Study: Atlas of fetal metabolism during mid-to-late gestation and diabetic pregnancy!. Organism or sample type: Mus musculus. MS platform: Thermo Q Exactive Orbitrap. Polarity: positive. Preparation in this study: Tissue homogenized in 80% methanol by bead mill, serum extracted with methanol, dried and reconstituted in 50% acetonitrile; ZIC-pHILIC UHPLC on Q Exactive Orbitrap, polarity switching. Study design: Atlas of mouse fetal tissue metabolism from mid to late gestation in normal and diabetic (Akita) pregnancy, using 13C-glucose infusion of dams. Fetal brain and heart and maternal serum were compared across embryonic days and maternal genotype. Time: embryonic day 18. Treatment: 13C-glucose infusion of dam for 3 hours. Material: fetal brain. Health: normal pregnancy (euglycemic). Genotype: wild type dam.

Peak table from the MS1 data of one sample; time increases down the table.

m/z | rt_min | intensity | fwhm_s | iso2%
259.164 | 2.75 | 3.2e4 | 55 | -
170.092 | 2.75 | 3.0e4 | 39 | -
252.047 | 2.75 | 2.5e4 | 58 | -
353.205 | 2.75 | 1.4e4 | 45 | -
266.137 | 2.81 | 9.2e4 | 52 | -
212.064 | 2.81 | 4.3e4 | 19 | -
159.013 | 2.81 | 3.3e4 | 19 | -
216.066 | 2.81 | 3.2e4 | 71 | -
167.073 | 2.81 | 2.1e4 | 26 | -
231.133 | 2.81 | 1.3e4 | 16 | -
279.100 | 2.81 | 1.2e4 | 68 | -
212.129 | 2.86 | 9.1e4 | 52 | -
189.123 | 2.86 | 6.9e4 | 68 | -
212.058 | 2.86 | 5.1e4 | 29 | -
115.050 | 2.86 | 4.3e4 | 26 | -
212.081 | 2.86 | 3.0e4 | 32 | -
233.091 | 2.86 | 2.6e4 | 39 | -
280.128 | 2.86 | 1.8e4 | 42 | -
279.133 | 2.86 | 1.7e4 | 45 | -
339.619 | 2.86 | 1.7e4 | 45 | -
146.046 | 2.86 | 1.7e4 | 19 | -
129.065 | 2.86 | 1.2e4 | 36 | -
234.089 | 2.86 | 1.2e4 | 13 | -
219.133 | 2.91 | 9.0e4 | 49 | -
271.073 | 2.91 | 2.8e4 | 42 | -
251.096 | 2.91 | 2.8e4 | 33 | -
269.160 | 2.91 | 1.9e4 | 58 | -
261.143 | 2.91 | 1.3e4 | 42 | -
104.082 | 2.91 | 1.2e4 | 19 | -
286.102 | 2.97 | 1.2e5 | 39 | -
304.298 | 2.97 | 3.4e4 | 45 | -
308.083 | 2.97 | 2.9e4 | 29 | -
109.032 | 2.97 | 2.0e4 | 20 | -
236.167 | 2.97 | 1.6e4 | 39 | -
150.054 | 2.97 | 1.5e4 | 26 | -
143.154 | 2.97 | 1.1e4 | 36 | -
168.065 | 3.02 | 9.8e4 | 33 | -
164.037 | 3.02 | 5.6e4 | 46 | -
154.060 | 3.02 | 4.8e4 | 39 | -
462.149 | 3.02 | 4.4e4 | 33 | -
143.081 | 3.02 | 2.1e4 | 132 | -
212.136 | 3.02 | 2.0e4 | 42 | -
118.122 | 3.02 | 1.6e4 | 29 | -
266.104 | 3.02 | 1.4e4 | 26 | -
273.143 | 3.02 | 1.4e4 | 52 | -
312.129 | 3.08 | 1.1e5 | 45 | -
212.083 | 3.08 | 7.9e4 | 55 | -
169.060 | 3.08 | 7.3e4 | 49 | -
254.101 | 3.08 | 4.7e4 | 52 | -
240.101 | 3.08 | 4.2e4 | 42 | -
260.159 | 3.08 | 3.9e4 | 55 | -
305.084 | 3.08 | 3.6e4 | 33 | -
207.123 | 3.08 | 3.3e4 | 141 | -
148.133 | 3.08 | 2.6e4 | 39 | -
242.112 | 3.08 | 2.1e4 | 23 | -
164.091 | 3.08 | 1.9e4 | 52 | -
274.273 | 3.08 | 1.3e4 | 48 | -
117.054 | 3.08 | 1.3e4 | 29 | -
334.110 | 3.08 | 1.1e4 | 20 | -
392.285 | 3.08 | 1.1e4 | 33 | -
224.091 | 3.14 | 8.8e4 | 46 | -
220.148 | 3.14 | 6.3e4 | 26 | -
309.325 | 3.14 | 6.0e4 | 52 | -
165.086 | 3.14 | 3.9e4 | 48 | -
223.107 | 3.14 | 3.6e4 | 39 | -
377.144 | 3.14 | 3.1e4 | 52 | -
168.101 | 3.14 | 2.5e4 | 42 | -
113.071 | 3.14 | 2.2e4 | 45 | -
229.081 | 3.14 | 2.1e4 | 29 | -
227.101 | 3.14 | 2.0e4 | 99 | -
415.209 | 3.14 | 1.7e4 | 100 | -
104.059 | 3.14 | 1.3e4 | 42 | -
220.176 | 3.14 | 1.2e4 | 23 | -
273.044 | 3.14 | 1.2e4 | 16 | -
178.053 | 3.19 | 3.3e4 | 80 | -
405.197 | 3.19 | 2.1e4 | 71 | -
180.087 | 3.19 | 1.7e4 | 48 | -
170.080 | 3.19 | 1.5e4 | 77 | -
412.203 | 3.19 | 1.5e4 | 29 | -
290.267 | 3.19 | 1.4e4 | 68 | -
174.127 | 3.19 | 1.3e4 | 61 | -
220.154 | 3.24 | 1.4e5 | 52 | -
264.081 | 3.24 | 5.3e4 | 39 | -
220.138 | 3.24 | 4.4e4 | 29 | -
434.037 | 3.24 | 2.3e4 | 87 | -
225.089 | 3.24 | 1.5e4 | 36 | -
225.134 | 3.24 | 1.4e4 | 55 | -
274.164 | 3.24 | 1.2e4 | 32 | -
166.049 | 3.24 | 1.1e4 | 26 | -
178.122 | 3.24 | 1.1e4 | 29 | -
331.000 | 3.24 | 1.0e4 | 29 | -
461.208 | 3.30 | 2.0e5 | 42 | -
258.073 | 3.30 | 1.8e5 | 45 | -
220.083 | 3.30 | 1.4e5 | 19 | -
220.108 | 3.30 | 1.2e5 | 48 | -
221.115 | 3.30 | 7.4e4 | 52 | -
220.094 | 3.30 | 5.1e4 | 29 | -
150.112 | 3.30 | 4.3e4 | 52 | -
220.135 | 3.30 | 3.2e4 | 49 | -
220.142 | 3.30 | 3.2e4 | 55 | -
220.071 | 3.30 | 3.0e4 | 45 | -
156.998 | 3.30 | 1.8e4 | 16 | -
232.117 | 3.30 | 1.5e4 | 68 | -
317.152 | 3.30 | 1.3e4 | 57 | -
279.092 | 3.30 | 1.2e4 | 46 | -
453.185 | 3.35 | 1.7e5 | 42 | -
217.081 | 3.35 | 5.9e4 | 55 | -
281.294 | 3.35 | 4.2e4 | 58 | -
245.117 | 3.35 | 2.8e4 | 48 | -
475.168 | 3.35 | 1.9e4 | 26 | -
243.136 | 3.35 | 1.5e4 | 58 | -
242.138 | 3.35 | 1.5e4 | 39 | -
235.168 | 3.35 | 1.4e4 | 80 | -
178.986 | 3.35 | 1.2e4 | 58 | -
115.095 | 3.35 | 1.1e4 | 45 | -
220.150 | 3.40 | 1.3e5 | 26 | -
246.113 | 3.40 | 1.1e5 | 52 | -
212.125 | 3.40 | 8.2e4 | 54 | -
220.126 | 3.40 | 7.1e4 | 61 | -
479.190 | 3.40 | 6.6e4 | 45 | -
220.205 | 3.40 | 4.6e4 | 45 | -
113.034 | 3.40 | 4.2e4 | 45 | -
346.072 | 3.40 | 2.6e4 | 48 | -
134.060 | 3.40 | 2.1e4 | 16 | -
269.100 | 3.40 | 2.1e4 | 42 | -
220.090 | 3.40 | 2.0e4 | 42 | -
212.176 | 3.40 | 1.8e4 | 62 | -
212.069 | 3.40 | 1.6e4 | 54 | -
221.058 | 3.40 | 1.6e4 | 29 | -
220.128 | 3.46 | 1.2e5 | 55 | -
220.031 | 3.46 | 7.3e4 | 45 | -
251.076 | 3.46 | 1.7e4 | 26 | -
191.102 | 3.46 | 1.5e4 | 35 | -
316.149 | 3.46 | 1.5e4 | 49 | -
280.089 | 3.46 | 1.4e4 | 16 | -
122.060 | 3.46 | 1.2e4 | 35 | -
324.090 | 3.51 | 6.7e4 | 52 | -
257.112 | 3.51 | 5.3e4 | 45 | -
220.131 | 3.51 | 5.2e4 | 55 | -
215.163 | 3.51 | 2.0e4 | 122 | -
133.079 | 3.51 | 1.9e4 | 194 | -
480.229 | 3.51 | 1.8e4 | 32 | -
219.857 | 3.51 | 1.8e4 | 35 | -
427.153 | 3.51 | 1.7e4 | 51 | -
346.159 | 3.51 | 1.6e4 | 48 | -
83.049 | 3.51 | 1.0e4 | 29 | -
220.081 | 3.57 | 1.5e5 | 39 | -
184.096 | 3.57 | 1.4e5 | 55 | -
90.055 | 3.57 | 7.0e4 | 48 | -
182.055 | 3.57 | 7.0e4 | 42 | -
390.221 | 3.57 | 4.2e4 | 58 | -
139.050 | 3.57 | 3.0e4 | 129 | -
98.023 | 3.57 | 2.9e4 | 52 | -
208.190 | 3.57 | 2.8e4 | 118 | -
332.184 | 3.57 | 2.3e4 | 138 | -
255.144 | 3.57 | 2.0e4 | 42 | -
311.125 | 3.57 | 1.9e4 | 51 | -
236.112 | 3.57 | 1.6e4 | 93 | -
220.378 | 3.57 | 1.5e4 | 39 | -
480.193 | 3.57 | 1.4e4 | 26 | -
262.142 | 3.57 | 1.4e4 | 58 | -
271.113 | 3.57 | 1.4e4 | 26 | -
469.194 | 3.57 | 1.3e4 | 26 | -
229.198 | 3.57 | 1.1e4 | 26 | -
245.148 | 3.62 | 1.9e5 | 55 | -
256.164 | 3.62 | 1.0e5 | 159 | -
245.094 | 3.62 | 7.7e4 | 51 | -
211.995 | 3.62 | 7.4e4 | 41 | -
242.112 | 3.62 | 5.9e4 | 35 | -
182.047 | 3.62 | 5.8e4 | 38 | -
220.160 | 3.62 | 3.9e4 | 29 | -
235.117 | 3.62 | 3.3e4 | 115 | -
126.066 | 3.62 | 3.1e4 | 51 | -
234.981 | 3.62 | 2.9e4 | 48 | -
431.105 | 3.62 | 2.2e4 | 16 | -
124.039 | 3.62 | 1.6e4 | 42 | -
278.115 | 3.62 | 1.5e4 | 19 | -
227.969 | 3.62 | 1.3e4 | 32 | -
150.026 | 3.62 | 1.1e4 | 22 | -
221.073 | 3.62 | 9.6e3 | 19 | -
114.055 | 3.67 | 1.4e5 | 16 | -
146.081 | 3.67 | 1.3e5 | 45 | -
171.076 | 3.67 | 1.3e5 | 45 | -
192.086 | 3.67 | 1.1e5 | 41 | -
200.091 | 3.67 | 7.0e4 | 48 | -
218.101 | 3.67 | 6.6e4 | 44 | -
185.058 | 3.67 | 5.8e4 | 26 | -
126.022 | 3.67 | 4.5e4 | 32 | -
174.075 | 3.67 | 3.1e4 | 64 | -
355.171 | 3.67 | 2.7e4 | 16 | -
195.096 | 3.67 | 2.4e4 | 29 | -
135.075 | 3.67 | 2.1e4 | 29 | -
137.058 | 3.67 | 2.0e4 | 22 | -
214.068 | 3.67 | 1.7e4 | 35 | -
325.142 | 3.67 | 1.5e4 | 68 | -
226.106 | 3.67 | 1.5e4 | 77 | -
293.076 | 3.67 | 1.5e4 | 13 | -
225.122 | 3.67 | 1.4e4 | 65 | -
264.158 | 3.67 | 1.2e4 | 39 | -
215.138 | 3.72 | 1.0e5 | 22 | -
190.014 | 3.72 | 8.1e4 | 38 | -
401.100 | 3.72 | 6.2e4 | 35 | -
276.194 | 3.72 | 4.4e4 | 147 | -
342.200 | 3.72 | 4.0e4 | 90 | -
212.116 | 3.72 | 3.8e4 | 54 | -
139.042 | 3.72 | 3.7e4 | 35 | -
220.077 | 3.72 | 3.0e4 | 26 | -
220.099 | 3.72 | 2.8e4 | 45 | -
186.075 | 3.72 | 2.7e4 | 44 | -
213.051 | 3.72 | 2.1e4 | 22 | -
188.037 | 3.72 | 1.9e4 | 32 | -
176.070 | 3.72 | 1.7e4 | 16 | -
238.179 | 3.72 | 1.5e4 | 71 | -
489.168 | 3.72 | 1.4e4 | 25 | -
148.087 | 3.72 | 1.4e4 | 16 | -
200.164 | 3.72 | 1.0e4 | 29 | -
219.141 | 3.78 | 1.4e5 | 45 | -
114.074 | 3.78 | 1.9e4 | 22 | -
170.028 | 3.78 | 1.4e4 | 16 | -
256.174 | 3.78 | 1.2e4 | 39 | -
114.055 | 3.83 | 1.8e5 | 32 | -
325.152 | 3.83 | 1.2e5 | 32 | -
333.175 | 3.83 | 1.0e5 | 22 | -
276.179 | 3.83 | 7.3e4 | 80 | -
115.086 | 3.83 | 6.7e4 | 19 | -
114.079 | 3.83 | 6.5e4 | 32 | -
146.117 | 3.83 | 5.4e4 | 41 | -
136.048 | 3.83 | 4.2e4 | 38 | -
302.304 | 3.83 | 3.7e4 | 35 | -
114.034 | 3.83 | 3.6e4 | 28 | -
283.139 | 3.83 | 2.4e4 | 48 | -
300.288 | 3.83 | 2.3e4 | 31 | -
371.165 | 3.83 | 2.1e4 | 13 | -
169.035 | 3.83 | 1.5e4 | 26 | -
156.065 | 3.83 | 1.4e4 | 26 | -
544.098 | 3.83 | 1.4e4 | 19 | -
151.086 | 3.83 | 1.3e4 | 86 | -
198.123 | 3.83 | 1.2e4 | 67 | -
104.082 | 3.83 | 1.2e4 | 38 | -
240.141 | 3.88 | 6.9e4 | 144 | -
103.054 | 3.88 | 6.8e4 | 19 | -
227.124 | 3.88 | 5.4e4 | 29 | -
228.268 | 3.88 | 5.1e4 | 48 | -
423.082 | 3.88 | 4.6e4 | 44 | -
149.080 | 3.88 | 4.5e4 | 32 | -
152.037 | 3.88 | 4.0e4 | 38 | -
134.072 | 3.88 | 3.5e4 | 48 | -
279.130 | 3.88 | 2.4e4 | 22 | -
95.060 | 3.88 | 2.3e4 | 60 | -
158.139 | 3.88 | 2.0e4 | 28 | -
318.189 | 3.88 | 1.4e4 | 35 | -
141.047 | 3.88 | 1.3e4 | 22 | -
117.066 | 3.88 | 1.3e4 | 58 | -
413.122 | 3.94 | 1.1e5 | 44 | -
181.052 | 3.94 | 1.1e5 | 38 | -
120.065 | 3.94 | 8.3e4 | 54 | -
355.091 | 3.94 | 7.7e4 | 25 | -
242.157 | 3.94 | 7.4e4 | 111 | -
115.063 | 3.94 | 7.1e4 | 29 | -
220.144 | 3.94 | 5.9e4 | 38 | -
383.216 | 3.94 | 5.9e4 | 147 | -
220.079 | 3.94 | 5.6e4 | 16 | -
114.070 | 3.94 | 4.7e4 | 32 | -
246.144 | 3.94 | 4.1e4 | 41 | -
138.054 | 3.94 | 4.0e4 | 38 | -
253.092 | 3.94 | 3.9e4 | 41 | -
114.069 | 3.94 | 3.4e4 | 32 | -
212.078 | 3.94 | 3.0e4 | 83 | -
91.054 | 3.94 | 2.9e4 | 16 | -
410.172 | 3.94 | 2.5e4 | 22 | -
269.148 | 3.94 | 1.7e4 | 22 | -
294.153 | 3.94 | 1.7e4 | 28 | -
113.060 | 3.94 | 1.7e4 | 28 | -
314.158 | 3.94 | 1.6e4 | 19 | -
172.109 | 3.94 | 1.5e4 | 60 | -
170.038 | 3.94 | 1.5e4 | 32 | -
120.090 | 3.94 | 1.4e4 | 25 | -
401.001 | 3.94 | 1.3e4 | 28 | -
212.148 | 3.94 | 1.1e4 | 32 | -
404.216 | 3.99 | 1.8e5 | 28 | 10
228.231 | 3.99 | 1.7e5 | 41 | -
188.067 | 3.99 | 1.7e5 | 22 | -
103.054 | 3.99 | 1.5e5 | 16 | -
149.059 | 3.99 | 1.4e5 | 22 | -
212.105 | 3.99 | 1.1e5 | 70 | -
118.065 | 3.99 | 1.0e5 | 22 | -
190.085 | 3.99 | 8.9e4 | 25 | -
333.109 | 3.99 | 7.1e4 | 19 | -
336.190 | 3.99 | 6.6e4 | 25 | -
313.174 | 3.99 | 5.7e4 | 238 | -
204.041 | 3.99 | 5.3e4 | 25 | -
207.112 | 3.99 | 4.9e4 | 22 | -
77.038 | 3.99 | 4.0e4 | 25 | -
107.049 | 3.99 | 3.9e4 | 22 | -
447.357 | 3.99 | 3.8e4 | 25 | -
244.062 | 3.99 | 3.6e4 | 25 | -
144.080 | 3.99 | 3.5e4 | 25 | -
383.179 | 3.99 | 3.4e4 | 25 | -
346.130 | 3.99 | 3.4e4 | 28 | -
128.070 | 3.99 | 3.4e4 | 73 | -
252.089 | 3.99 | 3.1e4 | 35 | -
380.189 | 3.99 | 2.9e4 | 76 | -
365.205 | 3.99 | 2.9e4 | 122 | -
548.293 | 3.99 | 2.7e4 | 25 | -
173.080 | 3.99 | 2.5e4 | 141 | -
175.107 | 3.99 | 2.5e4 | 93 | -
517.200 | 3.99 | 2.3e4 | 22 | -
152.056 | 3.99 | 2.1e4 | 28 | -
339.139 | 3.99 | 2.1e4 | 19 | -
104.061 | 3.99 | 2.0e4 | 12 | -
262.192 | 3.99 | 1.9e4 | 41 | -
327.154 | 3.99 | 1.9e4 | 12 | -
121.078 | 3.99 | 1.9e4 | 16 | -
231.142 | 3.99 | 1.8e4 | 141 | -
231.123 | 3.99 | 1.4e4 | 64 | -
167.083 | 4.04 | 1.9e5 | 22 | -
166.106 | 4.04 | 1.4e5 | 32 | -
212.084 | 4.04 | 1.3e5 | 76 | -
212.061 | 4.04 | 1.2e5 | 93 | -
210.049 | 4.04 | 1.2e5 | 32 | -
212.086 | 4.04 | 8.6e4 | 67 | -
131.049 | 4.04 | 7.7e4 | 22 | -
215.093 | 4.04 | 6.5e4 | 122 | -
166.056 | 4.04 | 5.7e4 | 25 | -
170.092 | 4.04 | 5.7e4 | 35 | -
114.081 | 4.04 | 4.4e4 | 19 | -
472.179 | 4.04 | 3.9e4 | 22 | -
120.077 | 4.04 | 3.7e4 | 16 | -
120.076 | 4.04 | 3.5e4 | 19 | -
246.133 | 4.04 | 3.3e4 | 135 | -
120.067 | 4.04 | 3.1e4 | 22 | -
374.104 | 4.04 | 2.8e4 | 28 | -
248.063 | 4.04 | 2.8e4 | 28 | -
158.096 | 4.04 | 2.8e4 | 32 | -
215.102 | 4.04 | 2.0e4 | 103 | -
201.123 | 4.04 | 2.0e4 | 54 | -
377.159 | 4.04 | 1.8e4 | 22 | -
254.122 | 4.04 | 1.6e4 | 19 | -
169.085 | 4.04 | 1.4e4 | 60 | -
212.128 | 4.09 | 1.3e5 | 54 | -
166.095 | 4.09 | 1.2e5 | 28 | -
400.242 | 4.09 | 1.2e5 | 163 | -
322.105 | 4.09 | 6.7e4 | 35 | -
227.138 | 4.09 | 6.1e4 | 41 | -
330.058 | 4.09 | 5.6e4 | 38 | -
212.108 | 4.09 | 4.9e4 | 57 | -
113.034 | 4.09 | 3.8e4 | 32 | -
352.122 | 4.09 | 3.8e4 | 44 | -
245.076 | 4.09 | 3.6e4 | 28 | -
326.144 | 4.09 | 3.5e4 | 32 | -
171.137 | 4.09 | 3.3e4 | 132 | -
166.256 | 4.09 | 3.1e4 | 25 | -
394.187 | 4.09 | 2.5e4 | 76 | -
437.167 | 4.09 | 2.4e4 | 32 | -
212.052 | 4.09 | 2.3e4 | 116 | -
203.102 | 4.09 | 2.3e4 | 70 | -
454.117 | 4.09 | 1.9e4 | 19 | -
267.057 | 4.09 | 1.8e4 | 25 | -
150.076 | 4.09 | 1.8e4 | 28 | -
167.105 | 4.09 | 1.6e4 | 25 | -
257.168 | 4.09 | 1.5e4 | 77 | -
193.094 | 4.14 | 1.9e5 | 79 | -
166.027 | 4.14 | 1.4e5 | 19 | -
478.144 | 4.14 | 9.3e4 | 35 | -
154.990 | 4.14 | 8.5e4 | 22 | -
166.141 | 4.14 | 8.4e4 | 22 | -
212.103 | 4.14 | 8.1e4 | 80 | -
382.198 | 4.14 | 6.9e4 | 104 | -
269.073 | 4.14 | 5.6e4 | 32 | -
184.117 | 4.14 | 5.3e4 | 28 | -
176.091 | 4.14 | 4.8e4 | 93 | -
247.091 | 4.14 | 3.3e4 | 22 | -
301.138 | 4.14 | 2.9e4 | 31 | -
200.127 | 4.14 | 2.8e4 | 57 | -
344.087 | 4.14 | 2.7e4 | 22 | -
167.036 | 4.14 | 2.4e4 | 13 | -
320.095 | 4.14 | 2.4e4 | 44 | -
258.080 | 4.14 | 2.2e4 | 16 | -
252.124 | 4.14 | 2.2e4 | 13 | -
164.074 | 4.14 | 2.0e4 | 16 | -
239.101 | 4.14 | 1.6e4 | 19 | -
139.097 | 4.14 | 1.5e4 | 13 | -
104.082 | 4.14 | 1.2e4 | 16 | -
154.107 | 4.20 | 1.4e5 | 22 | -
480.160 | 4.20 | 4.6e4 | 29 | -
421.136 | 4.20 | 3.1e4 | 32 | -
189.072 | 4.20 | 2.9e4 | 25 | -
227.113 | 4.20 | 2.8e4 | 35 | -
329.082 | 4.20 | 2.5e4 | 35 | -
107.070 | 4.20 | 1.3e4 | 25 | -
209.068 | 4.25 | 7.4e4 | 79 | -
250.103 | 4.25 | 5.1e4 | 19 | -
119.070 | 4.25 | 4.0e4 | 22 | -
231.107 | 4.25 | 3.4e4 | 35 | -
254.139 | 4.25 | 2.7e4 | 16 | -
271.139 | 4.25 | 2.4e4 | 35 | -
194.047 | 4.25 | 2.2e4 | 19 | -
319.138 | 4.25 | 1.5e4 | 32 | -
200.236 | 4.30 | 1.4e5 | 38 | -
132.060 | 4.30 | 9.1e4 | 19 | -
